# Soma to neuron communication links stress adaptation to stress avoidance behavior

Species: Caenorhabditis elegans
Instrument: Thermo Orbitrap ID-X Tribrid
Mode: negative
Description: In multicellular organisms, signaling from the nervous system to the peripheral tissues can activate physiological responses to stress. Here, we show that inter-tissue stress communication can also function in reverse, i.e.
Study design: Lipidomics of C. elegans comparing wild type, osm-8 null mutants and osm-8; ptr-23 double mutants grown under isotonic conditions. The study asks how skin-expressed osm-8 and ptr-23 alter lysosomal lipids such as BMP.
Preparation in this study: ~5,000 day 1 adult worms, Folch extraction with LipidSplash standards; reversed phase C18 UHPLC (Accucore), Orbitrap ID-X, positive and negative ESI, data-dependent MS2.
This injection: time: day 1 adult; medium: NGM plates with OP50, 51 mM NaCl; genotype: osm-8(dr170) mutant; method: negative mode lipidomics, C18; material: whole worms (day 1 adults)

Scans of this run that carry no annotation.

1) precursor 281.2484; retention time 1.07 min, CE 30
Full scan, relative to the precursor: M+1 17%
strong (>30%): 281.248
weak (<5%): 148.083

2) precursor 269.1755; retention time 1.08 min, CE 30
strong (>30%): 72.993 269.177

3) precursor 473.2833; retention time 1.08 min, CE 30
strong (>30%): 59.014

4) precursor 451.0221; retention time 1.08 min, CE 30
strong (>30%): 59.014 61.988 284.973 358.994 419.964 433.011
medium (5-30%): 109.961 168.950 236.094

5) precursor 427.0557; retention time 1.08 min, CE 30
strong (>30%): 427.058
medium (5-30%): 57.035 59.014 195.104 205.161 367.088

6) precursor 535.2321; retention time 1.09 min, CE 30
strong (>30%): 121.029
medium (5-30%): 61.988 100.934 190.103 367.913 494.932
weak (<5%): 97.066 227.237

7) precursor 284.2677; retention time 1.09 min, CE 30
strong (>30%): 59.014 284.267
medium (5-30%): 87.009 276.010

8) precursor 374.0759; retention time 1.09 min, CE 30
strong (>30%): 358.014
medium (5-30%): 59.014 61.988 150.989 225.007 226.008 359.009
weak (<5%): 144.959 217.896 357.015 357.929

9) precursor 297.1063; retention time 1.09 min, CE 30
strong (>30%): 59.014 121.030 163.033 177.050
medium (5-30%): 50.014 181.845 215.092 260.819 279.098

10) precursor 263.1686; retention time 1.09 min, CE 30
strong (>30%): 116.050 130.053
medium (5-30%): 170.023

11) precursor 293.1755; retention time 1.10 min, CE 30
strong (>30%): 59.014 193.160 221.155 236.105 293.178
medium (5-30%): 71.014 192.116 220.147 233.104 249.186
weak (<5%): 67.992 96.960 237.109 277.038

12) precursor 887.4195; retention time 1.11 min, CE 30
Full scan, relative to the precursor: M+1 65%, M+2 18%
strong (>30%): 122.058 332.155 592.065 707.671

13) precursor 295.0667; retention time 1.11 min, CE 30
strong (>30%): 295.069
medium (5-30%): 59.014 106.984 213.149 222.156 237.107

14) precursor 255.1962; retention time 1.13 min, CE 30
strong (>30%): 255.196
medium (5-30%): 57.034

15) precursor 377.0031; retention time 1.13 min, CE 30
strong (>30%): 59.014 284.975 358.995
medium (5-30%): 61.988 126.123 192.878

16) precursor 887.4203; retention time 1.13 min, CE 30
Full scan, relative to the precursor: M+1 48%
strong (>30%): 103.400 113.342 296.660

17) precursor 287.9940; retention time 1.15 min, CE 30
strong (>30%): 59.014 129.092
medium (5-30%): 203.974

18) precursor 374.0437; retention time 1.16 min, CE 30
strong (>30%): 358.014
medium (5-30%): 59.014 61.988 79.076 99.106 225.008 226.007 239.288 357.014

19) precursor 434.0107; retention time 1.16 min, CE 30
strong (>30%): 285.974 374.245
medium (5-30%): 59.014 61.988 284.974 374.305 434.014
weak (<5%): 56.031 80.931 97.066 232.093 417.978

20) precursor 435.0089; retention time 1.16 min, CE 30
strong (>30%): 286.972 374.245
medium (5-30%): 59.014 61.988 284.975 285.973 375.248 435.010
weak (<5%): 73.030 99.045 200.099 248.008 259.957 418.977

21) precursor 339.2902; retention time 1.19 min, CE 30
strong (>30%): 339.293
medium (5-30%): 339.210 339.257 1037.922

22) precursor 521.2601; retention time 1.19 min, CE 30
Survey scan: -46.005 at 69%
strong (>30%): 59.014 61.988 63.072 83.959 87.009 133.823 166.983

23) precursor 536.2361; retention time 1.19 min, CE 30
strong (>30%): 121.029 281.249
medium (5-30%): 61.988 98.116 113.062 122.034 199.990 286.059

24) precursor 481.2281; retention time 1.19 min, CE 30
strong (>30%): 59.014 61.988 87.009 135.885 189.962 334.743 357.151

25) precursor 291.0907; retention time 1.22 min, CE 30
strong (>30%): 59.014 291.092
medium (5-30%): 130.887 189.472

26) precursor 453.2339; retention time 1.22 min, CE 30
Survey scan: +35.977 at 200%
strong (>30%): 57.034 59.014 61.988 78.026 95.050 109.924 113.061 286.971 360.995 435.008 439.412

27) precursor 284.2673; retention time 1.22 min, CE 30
strong (>30%): 284.267
medium (5-30%): 59.014 252.730

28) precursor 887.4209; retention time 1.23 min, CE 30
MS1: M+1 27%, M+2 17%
strong (>30%): 136.464 322.455 478.748 605.147

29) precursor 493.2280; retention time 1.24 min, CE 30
strong (>30%): 57.035 59.014 61.988 113.061 113.868 210.112 238.248 295.227 296.233 344.942 438.211

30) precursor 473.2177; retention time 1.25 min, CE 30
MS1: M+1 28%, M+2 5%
strong (>30%): 59.014
